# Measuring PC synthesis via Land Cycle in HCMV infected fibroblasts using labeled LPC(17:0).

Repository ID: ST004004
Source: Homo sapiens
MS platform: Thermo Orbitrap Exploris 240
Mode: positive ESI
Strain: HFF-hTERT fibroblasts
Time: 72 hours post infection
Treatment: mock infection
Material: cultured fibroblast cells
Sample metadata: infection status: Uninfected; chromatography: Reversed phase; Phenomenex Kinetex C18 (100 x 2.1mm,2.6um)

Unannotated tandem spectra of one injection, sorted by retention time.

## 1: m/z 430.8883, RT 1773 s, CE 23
-----
361.027	1.000
174.062	0.425
287.141	0.422
296.203	0.394
200.178	0.374
53.067	0.373
395.697	0.364
177.084	0.343
294.858	0.343
164.980	0.341
-----

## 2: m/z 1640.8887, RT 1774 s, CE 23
-----
202.089	1.000
476.061	0.722
597.426	0.686
1202.870	0.659
465.513	0.643
495.844	0.640
1479.608	0.640
444.878	0.627
463.021	0.612
-----

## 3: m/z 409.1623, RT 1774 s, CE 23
-----
409.163	1.000
202.089	0.470
249.788	0.315
307.108	0.294
134.946	0.273
355.440	0.263
-----

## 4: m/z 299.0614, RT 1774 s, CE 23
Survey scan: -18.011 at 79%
-----
231.792	1.000
157.040	0.931
-----

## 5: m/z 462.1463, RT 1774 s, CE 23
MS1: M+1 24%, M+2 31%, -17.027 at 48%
-----
185.838	1.000
52.898	0.951
55.011	0.896
68.879	0.896
124.100	0.815
-----

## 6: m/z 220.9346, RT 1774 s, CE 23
-----
90.976	1.000
176.163	0.249
201.252	0.216
152.189	0.214
105.888	0.213
-----

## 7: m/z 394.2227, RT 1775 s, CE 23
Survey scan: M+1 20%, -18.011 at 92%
-----
136.383	1.000
125.901	0.842
137.219	0.803
136.376	0.789
101.828	0.775
69.664	0.766
166.297	0.726
62.558	0.714
163.261	0.707
-----

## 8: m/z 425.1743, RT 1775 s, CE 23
-----
425.174	1.000
150.813	0.489
400.254	0.427
105.877	0.418
405.408	0.418
321.814	0.412
114.040	0.403
86.002	0.399
-----

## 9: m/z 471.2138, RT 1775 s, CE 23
-----
471.214	1.000
110.090	0.363
203.071	0.363
81.080	0.331
122.921	0.312
109.855	0.303
56.899	0.301
117.854	0.300
107.938	0.290
-----

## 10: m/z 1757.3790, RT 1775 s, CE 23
-----
1216.204	1.000
1590.135	0.966
437.794	0.953
1608.873	0.920
190.936	0.912
224.967	0.911
316.541	0.873
278.623	0.867
167.399	0.805
-----

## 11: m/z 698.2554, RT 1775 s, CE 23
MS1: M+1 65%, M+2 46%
-----
295.103	1.000
369.123	0.878
202.066	0.678
239.094	0.510
90.977	0.501
74.037	0.437
465.939	0.421
106.974	0.413
221.085	0.411
378.439	0.411
349.891	0.406
80.948	0.398
291.902	0.394
409.921	0.379
-----

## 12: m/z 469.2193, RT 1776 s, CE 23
-----
469.220	1.000
350.749	0.366
187.940	0.363
387.459	0.353
334.345	0.313
210.818	0.313
59.034	0.300
-----

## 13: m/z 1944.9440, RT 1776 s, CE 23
-----
418.777	1.000
451.306	0.985
1396.248	0.955
768.599	0.878
360.661	0.863
489.918	0.854
205.764	0.849
312.433	0.824
154.148	0.776
-----

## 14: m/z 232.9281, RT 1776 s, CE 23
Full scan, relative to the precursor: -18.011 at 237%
-----
54.082	1.000
119.103	0.906
201.999	0.790
-----

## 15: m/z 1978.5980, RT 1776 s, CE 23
-----
984.073	1.000
1156.432	0.953
203.637	0.929
336.257	0.867
151.426	0.859
160.231	0.845
162.687	0.808
266.085	0.808
447.965	0.799
278.794	0.788
-----

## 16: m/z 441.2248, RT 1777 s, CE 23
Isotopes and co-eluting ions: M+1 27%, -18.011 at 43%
-----
441.225	1.000
421.030	0.044
332.702	0.040
188.044	0.038
55.920	0.037
113.936	0.037
127.069	0.035
-----

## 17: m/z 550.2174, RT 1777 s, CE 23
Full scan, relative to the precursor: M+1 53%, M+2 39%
-----
342.073	1.000
291.415	0.979
326.871	0.943
72.986	0.903
-----

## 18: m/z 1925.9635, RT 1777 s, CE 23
-----
202.089	1.000
708.803	0.656
178.776	0.626
737.461	0.579
847.592	0.570
210.018	0.566
469.481	0.553
-----

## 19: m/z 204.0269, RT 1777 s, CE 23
-----
204.027	1.000
149.812	0.118
72.057	0.113
107.992	0.111
45.906	0.099
-----

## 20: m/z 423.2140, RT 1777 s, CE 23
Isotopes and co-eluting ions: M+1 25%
-----
423.214	1.000
59.057	0.091
312.916	0.073
150.933	0.071
53.989	0.064
-----

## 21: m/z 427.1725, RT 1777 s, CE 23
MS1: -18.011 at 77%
-----
427.172	1.000
347.863	0.192
132.053	0.177
155.839	0.171
305.036	0.162
194.225	0.156
-----

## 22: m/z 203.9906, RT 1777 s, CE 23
-----
203.991	1.000
158.195	0.117
63.969	0.104
-----

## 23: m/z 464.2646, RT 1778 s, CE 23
-----
395.956	1.000
186.726	0.985
63.198	0.982
63.310	0.943
271.475	0.881
76.868	0.827
52.051	0.785
-----

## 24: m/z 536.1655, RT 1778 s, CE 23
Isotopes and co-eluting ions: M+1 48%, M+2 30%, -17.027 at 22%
-----
299.062	1.000
503.107	0.475
281.052	0.437
212.173	0.335
106.847	0.290
57.927	0.287
294.952	0.286
94.912	0.284
-----

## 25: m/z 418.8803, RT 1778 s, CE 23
-----
350.892	1.000
104.020	0.879
84.972	0.843
219.176	0.805
116.070	0.801
255.185	0.771
203.071	0.747
-----

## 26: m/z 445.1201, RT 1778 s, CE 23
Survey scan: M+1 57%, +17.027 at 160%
-----
359.027	1.000
62.154	0.839
67.051	0.819
299.545	0.801
85.653	0.750
132.286	0.738
90.664	0.714
252.228	0.712
96.192	0.702
-----

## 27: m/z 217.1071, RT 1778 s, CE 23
-----
203.085	1.000
217.107	0.926
202.066	0.483
155.070	0.209
162.083	0.199
184.183	0.196
-----

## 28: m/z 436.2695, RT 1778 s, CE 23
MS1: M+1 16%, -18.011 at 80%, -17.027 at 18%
-----
134.897	1.000
151.806	0.925
352.199	0.910
239.725	0.866
-----

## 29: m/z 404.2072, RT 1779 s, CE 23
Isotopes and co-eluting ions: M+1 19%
-----
188.898	1.000
315.730	0.863
204.222	0.826
375.150	0.751
-----

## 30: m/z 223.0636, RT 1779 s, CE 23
-----
223.064	1.000
194.135	0.146
121.056	0.137
65.973	0.125
-----

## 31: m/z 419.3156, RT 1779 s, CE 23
-----
202.066	1.000
61.894	0.580
83.032	0.554
229.911	0.546
208.154	0.533
-----

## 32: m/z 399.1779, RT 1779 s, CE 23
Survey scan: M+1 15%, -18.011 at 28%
-----
399.178	1.000
202.089	0.045
152.126	0.030
348.931	0.026
194.839	0.024
88.089	0.023
-----

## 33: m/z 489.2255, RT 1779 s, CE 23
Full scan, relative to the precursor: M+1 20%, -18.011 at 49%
-----
489.224	1.000
226.753	0.082
61.902	0.072
120.019	0.065
368.704	0.065
418.993	0.063
81.974	0.059
-----

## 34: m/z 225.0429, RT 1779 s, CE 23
-----
225.043	1.000
145.595	0.318
146.181	0.299
-----

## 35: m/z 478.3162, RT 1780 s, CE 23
-----
157.116	1.000
67.966	0.906
390.103	0.904
222.886	0.828
78.942	0.827
95.098	0.798
214.918	0.775
60.982	0.759
-----

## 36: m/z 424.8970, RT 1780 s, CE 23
-----
139.171	1.000
121.002	0.973
192.808	0.935
183.978	0.931
83.078	0.880
-----

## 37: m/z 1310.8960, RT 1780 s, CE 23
-----
307.182	1.000
640.589	0.845
730.239	0.811
497.364	0.737
279.777	0.687
-----

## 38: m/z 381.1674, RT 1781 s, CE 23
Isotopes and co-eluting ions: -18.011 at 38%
-----
381.168	1.000
59.078	0.076
58.080	0.069
166.863	0.064
330.942	0.063
88.978	0.060
325.866	0.057
-----

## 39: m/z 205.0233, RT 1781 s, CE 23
-----
205.023	1.000
88.978	0.147
114.055	0.096
52.907	0.084
-----

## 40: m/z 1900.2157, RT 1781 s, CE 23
-----
202.089	1.000
791.508	0.683
544.691	0.618
1085.818	0.569
449.018	0.547
167.888	0.544
366.073	0.535
215.883	0.534
429.221	0.530
-----

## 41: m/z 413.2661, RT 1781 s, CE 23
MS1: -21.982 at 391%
-----
413.267	1.000
202.089	0.293
228.941	0.212
52.986	0.181
360.740	0.161
123.129	0.154
-----

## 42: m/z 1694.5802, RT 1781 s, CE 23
-----
1082.957	1.000
210.033	0.928
869.749	0.925
1416.946	0.925
202.066	0.919
874.756	0.848
167.445	0.846
487.264	0.827
279.126	0.799
-----

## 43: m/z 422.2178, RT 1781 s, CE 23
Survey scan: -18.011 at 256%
-----
120.847	1.000
51.998	0.939
225.972	0.902
83.931	0.890
108.859	0.889
98.059	0.884
-----

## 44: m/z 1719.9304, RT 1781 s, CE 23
-----
1596.861	1.000
1060.491	0.889
948.056	0.863
332.395	0.844
1043.712	0.839
773.831	0.835
463.144	0.825
267.438	0.785
366.572	0.777
280.761	0.774
275.723	0.746
-----

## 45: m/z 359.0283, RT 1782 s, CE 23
-----
81.296	1.000
85.953	0.858
201.608	0.813
313.904	0.805
98.353	0.766
107.743	0.741
-----

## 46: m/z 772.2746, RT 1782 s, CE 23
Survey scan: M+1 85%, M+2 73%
-----
290.698	1.000
510.008	0.994
95.048	0.856
154.958	0.830
91.033	0.829
271.015	0.812
-----

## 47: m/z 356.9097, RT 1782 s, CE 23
-----
271.308	1.000
290.054	0.937
-----

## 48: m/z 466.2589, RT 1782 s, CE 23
-----
108.901	1.000
205.869	0.978
190.052	0.973
181.110	0.927
52.061	0.898
-----

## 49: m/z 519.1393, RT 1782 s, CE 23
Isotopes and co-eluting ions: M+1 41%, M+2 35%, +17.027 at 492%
-----
299.061	1.000
95.877	0.504
381.029	0.473
471.926	0.442
244.157	0.418
86.074	0.404
87.018	0.367
255.837	0.365
-----

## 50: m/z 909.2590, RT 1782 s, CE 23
-----
131.189	1.000
147.154	0.991
763.977	0.940
129.805	0.917
195.327	0.911
112.100	0.893
-----

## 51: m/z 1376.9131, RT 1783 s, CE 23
-----
199.094	1.000
436.005	0.933
249.835	0.920
579.774	0.877
914.108	0.872
186.125	0.797
-----

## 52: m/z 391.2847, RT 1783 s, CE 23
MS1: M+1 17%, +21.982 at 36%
-----
122.948	1.000
150.190	0.882
72.005	0.824
203.070	0.779
251.006	0.773
126.038	0.759
-----

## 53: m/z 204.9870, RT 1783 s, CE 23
-----
204.987	1.000
88.978	0.131
112.028	0.100
119.989	0.098
58.079	0.090
-----

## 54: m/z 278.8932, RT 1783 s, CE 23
-----
238.191	1.000
262.110	0.841
240.957	0.824
226.861	0.761
65.025	0.748
199.051	0.728
51.032	0.725
-----

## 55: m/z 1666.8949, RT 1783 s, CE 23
-----
837.477	1.000
352.269	0.993
335.845	0.964
1358.022	0.929
1413.017	0.885
441.390	0.863
374.080	0.789
177.993	0.779
-----

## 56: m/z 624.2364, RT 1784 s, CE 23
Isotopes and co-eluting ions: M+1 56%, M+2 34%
-----
295.103	1.000
322.917	0.704
373.711	0.657
239.093	0.626
250.190	0.586
127.138	0.533
492.815	0.527
266.953	0.484
122.012	0.479
-----

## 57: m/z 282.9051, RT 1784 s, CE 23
-----
214.156	1.000
90.988	0.879
230.195	0.773
147.910	0.769
64.054	0.758
237.083	0.747
-----

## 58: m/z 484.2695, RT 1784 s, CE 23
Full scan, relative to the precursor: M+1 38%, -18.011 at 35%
-----
484.276	1.000
355.832	0.388
88.978	0.368
181.165	0.360
60.965	0.348
339.336	0.330
-----

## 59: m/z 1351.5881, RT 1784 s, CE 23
-----
202.089	1.000
1171.927	0.605
245.173	0.564
1210.596	0.541
175.879	0.529
310.244	0.503
230.197	0.493
1345.929	0.489
279.068	0.487
187.885	0.484
377.651	0.478
-----

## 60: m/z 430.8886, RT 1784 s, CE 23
-----
361.026	1.000
351.391	0.610
71.958	0.478
167.057	0.468
-----
